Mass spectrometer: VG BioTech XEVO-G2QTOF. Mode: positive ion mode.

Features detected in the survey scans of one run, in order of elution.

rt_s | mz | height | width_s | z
437 | 102.033 | 1.9e2 | 6 | -
437 | 223.990 | 1.5e2 | 4 | -
437 | 130.963 | 1.4e2 | 3 | -
437 | 128.953 | 1.2e2 | 2 | -
437 | 113.015 | 1.5e2 | 3 | -
439 | 163.043 | 2.5e2 | 3 | -
439 | 149.931 | 1.6e2 | 4 | -
439 | 148.059 | 1.5e2 | 5 | -
439 | 228.269 | 1.4e2 | 3 | -
439 | 499.245 | 2.3e2 | 4 | -
439 | 90.502 | 2.0e2 | 3 | -
439 | 251.201 | 1.4e2 | 3 | -
440 | 499.236 | 3.7e2 | 3 | -
440 | 130.051 | 1.6e2 | 2 | -
440 | 130.967 | 1.3e2 | 1 | -
440 | 190.959 | 1.8e2 | 3 | -
440 | 537.194 | 1.7e2 | 4 | -
440 | 167.140 | 1.2e2 | 2 | -
440 | 449.102 | 2.6e2 | 5 | -
440 | 110.019 | 2.0e2 | 2 | -
440 | 648.199 | 1.5e2 | 1 | -
441 | 648.220 | 1.4e2 | 2 | -
441 | 225.186 | 1.3e2 | 3 | -
441 | 449.115 | 2.4e2 | 1 | -
441 | 228.271 | 2.2e2 | 1 | -
441 | 230.248 | 3.7e2 | 1 | -
441 | 499.228 | 2.7e2 | 3 | -
441 | 199.167 | 1.7e2 | 1 | -
442 | 158.001 | 1.3e2 | 4 | -
442 | 636.307 | 1.6e2 | 2 | -
442 | 182.985 | 1.4e2 | 4 | -
442 | 381.078 | 1.2e2 | 2 | -
442 | 151.036 | 1.5e2 | 2 | -
442 | 672.261 | 1.2e2 | 3 | -
443 | 90.506 | 4.1e2 | 2 | -
443 | 253.217 | 1.5e2 | 1 | -
443 | 113.014 | 1.3e2 | 3 | -
443 | 171.145 | 1.4e2 | 2 | -
443 | 223.986 | 2.1e2 | 4 | -
443 | 149.930 | 2.0e2 | 2 | -
444 | 188.956 | 2.1e2 | 1 | -
444 | 186.956 | 1.9e2 | 2 | -
444 | 130.051 | 1.8e2 | 6 | -
444 | 450.107 | 1.6e2 | 2 | -
444 | 349.180 | 1.1e2 | 2 | -
444 | 130.964 | 1.3e2 | 2 | -
445 | 253.217 | 1.8e2 | 1 | -
445 | 190.954 | 1.3e2 | 5 | -
445 | 142.124 | 1.2e2 | 5 | -
445 | 178.055 | 1.7e2 | 5 | -
445 | 140.998 | 1.3e2 | 1 | -
445 | 169.977 | 1.3e2 | 1 | -
446 | 141.982 | 1.4e2 | 3 | -
446 | 139.984 | 1.4e2 | 5 | -
446 | 111.521 | 4.0e2 | 5 | -
446 | 223.994 | 1.3e2 | 2 | -
447 | 186.981 | 1.3e2 | 4 | -
447 | 188.956 | 1.9e2 | 6 | -
447 | 147.928 | 1.5e2 | 3 | -
447 | 261.050 | 1.2e2 | 3 | -
447 | 90.502 | 2.5e2 | 5 | -
447 | 253.216 | 1.3e2 | 3 | -
447 | 199.169 | 1.3e2 | 3 | -
449 | 110.019 | 2.7e2 | 8 | -
449 | 519.252 | 1.8e2 | 3 | -
449 | 91.505 | 1.7e2 | 3 | -
449 | 148.060 | 1.7e2 | 8 | -
450 | 449.224 | 3.3e2 | 4 | -
450 | 387.182 | 1.5e2 | 4 | -
450 | 537.251 | 2.7e2 | 2 | 1
450 | 182.983 | 2.4e2 | 1 | -
450 | 153.125 | 1.9e2 | 4 | -
450 | 130.966 | 1.2e2 | 5 | -
450 | 128.949 | 1.9e2 | 1 | -
450 | 112.519 | 1.7e2 | 6 | -
450 | 147.931 | 1.4e2 | 3 | -
451 | 102.035 | 1.9e2 | 2 | -
451 | 142.119 | 1.7e2 | 2 | -
451 | 130.049 | 1.6e2 | 3 | -
451 | 190.959 | 1.6e2 | 7 | -
451 | 101.070 | 1.3e2 | 3 | -
452 | 251.201 | 1.6e2 | 7 | -
452 | 141.987 | 1.3e2 | 1 | -
452 | 90.502 | 2.3e2 | 1 | -
452 | 186.982 | 1.5e2 | 3 | -
452 | 171.146 | 1.1e2 | 1 | -
452 | 163.039 | 3.8e2 | 5 | -
452 | 112.519 | 1.6e2 | 3 | -
452 | 648.219 | 1.2e2 | 1 | -
453 | 139.988 | 2.3e2 | 3 | -
453 | 147.928 | 1.9e2 | 2 | -
453 | 142.121 | 1.4e2 | 2 | -
453 | 316.280 | 2.9e2 | 3 | -
453 | 91.504 | 1.6e2 | 1 | -
453 | 156.991 | 1.2e2 | 5 | -
453 | 153.125 | 2.0e2 | 3 | -
453 | 140.995 | 1.3e2 | 3 | -
454 | 449.111 | 3.6e2 | 2 | -
454 | 279.095 | 1.3e2 | 2 | -
454 | 182.963 | 1.2e2 | 3 | -
454 | 110.018 | 2.0e2 | 1 | -
454 | 213.185 | 1.4e2 | 2 | -
454 | 147.930 | 1.6e2 | 2 | -
454 | 149.928 | 1.4e2 | 7 | -
454 | 185.150 | 1.3e2 | 4 | -
454 | 211.169 | 1.2e2 | 1 | -
455 | 188.955 | 2.0e2 | 2 | -
455 | 223.987 | 1.9e2 | 2 | -
455 | 171.138 | 1.3e2 | 1 | -
455 | 182.959 | 1.5e2 | 2 | -
456 | 648.216 | 1.8e2 | 5 | -
456 | 149.132 | 1.2e2 | 1 | -
456 | 94.046 | 1.2e2 | 1 | -
456 | 151.035 | 1.3e2 | 3 | -
456 | 209.151 | 1.2e2 | 2 | -
456 | 295.233 | 2.0e2 | 2 | -
456 | 139.982 | 1.4e2 | 2 | -
456 | 113.018 | 2.6e2 | 3 | -
456 | 207.141 | 1.3e2 | 2 | -
456 | 110.020 | 2.9e2 | 2 | -
456 | 89.505 | 1.5e2 | 2 | -
457 | 209.060 | 3.8e2 | 4 | -
457 | 169.975 | 1.4e2 | 2 | -
457 | 91.503 | 2.3e2 | 1 | -
457 | 130.051 | 1.2e2 | 1 | -
458 | 449.114 | 2.4e2 | 3 | -
458 | 355.100 | 1.2e2 | 3 | -
458 | 163.039 | 3.2e2 | 6 | -
458 | 251.200 | 2.2e2 | 3 | -
458 | 113.015 | 2.0e2 | 3 | -
458 | 157.999 | 1.2e2 | 4 | -
458 | 195.995 | 1.2e2 | 7 | -
460 | 142.125 | 1.6e2 | 3 | -
460 | 141.984 | 1.3e2 | 4 | -
460 | 251.205 | 1.9e2 | 4 | -
460 | 190.960 | 1.6e2 | 13 | -
460 | 131.533 | 1.5e2 | 4 | -
460 | 112.518 | 2.0e2 | 4 | -
460 | 148.056 | 1.7e2 | 1 | -
460 | 186.959 | 1.6e2 | 3 | -
461 | 190.955 | 1.5e2 | 12 | -
462 | 148.061 | 1.8e2 | 8 | -
462 | 171.146 | 1.5e2 | 6 | -
462 | 130.050 | 1.5e2 | 5 | -
462 | 295.228 | 1.3e2 | 4 | -
462 | 345.605 | 4.2e2 | 7 | -
462 | 556.246 | 3.8e2 | 3 | -
462 | 308.618 | 3.0e2 | 6 | -
462 | 550.167 | 2.9e2 | 7 | -
462 | 269.213 | 1.8e2 | 6 | -
463 | 303.570 | 2.7e2 | 5 | -
463 | 529.218 | 2.4e2 | 4 | -
463 | 251.199 | 1.6e2 | 3 | -
464 | 324.094 | 3.8e2 | 5 | -
464 | 556.264 | 3.1e2 | 7 | -
464 | 1038.403 | 2.7e2 | 5 | -
464 | 188.955 | 1.6e2 | 9 | -
464 | 324.589 | 1.5e2 | 5 | -
465 | 449.109 | 3.5e2 | 9 | -
465 | 305.574 | 3.4e2 | 5 | -
466 | 556.239 | 2.2e2 | 4 | -
466 | 346.603 | 1.4e2 | 7 | -
468 | 131.533 | 1.4e2 | 2 | -
468 | 142.123 | 1.2e2 | 9 | -
468 | 199.170 | 2.2e2 | 7 | -
468 | 111.520 | 2.7e2 | 5 | -
468 | 148.059 | 1.8e2 | 1 | -
469 | 269.211 | 2.0e2 | 5 | -
469 | 213.187 | 1.7e2 | 4 | -
469 | 169.974 | 1.5e2 | 7 | -
469 | 186.952 | 1.7e2 | 3 | -
469 | 223.985 | 1.3e2 | 1 | -
470 | 355.106 | 1.9e2 | 3 | -
470 | 139.990 | 1.6e2 | 2 | -
470 | 141.984 | 1.3e2 | 2 | -
470 | 186.983 | 1.2e2 | 2 | -
470 | 512.176 | 1.4e2 | 2 | -
470 | 171.147 | 1.3e2 | 6 | -
471 | 130.049 | 2.4e2 | 3 | -
471 | 449.102 | 2.4e2 | 2 | -
471 | 281.245 | 2.3e2 | 3 | -
471 | 111.524 | 1.6e2 | 2 | -
471 | 449.094 | 1.6e2 | 2 | -
471 | 160.096 | 1.2e2 | 3 | -
471 | 90.505 | 3.9e2 | 2 | -
471 | 112.519 | 1.9e2 | 6 | -
472 | 142.123 | 2.3e2 | 3 | -
472 | 149.930 | 1.7e2 | 2 | -
472 | 199.171 | 1.6e2 | 3 | -
472 | 102.034 | 1.6e2 | 2 | -
472 | 648.218 | 1.2e2 | 4 | -
472 | 512.208 | 1.3e2 | 3 | -
472 | 213.186 | 1.2e2 | 2 | -
472 | 355.096 | 1.1e2 | 3 | -
472 | 147.929 | 1.6e2 | 2 | -
472 | 157.999 | 1.8e2 | 2 | -
472 | 251.201 | 1.5e2 | 3 | -
473 | 223.988 | 1.8e2 | 2 | -
473 | 188.960 | 1.5e2 | 2 | -
473 | 156.992 | 1.3e2 | 3 | -
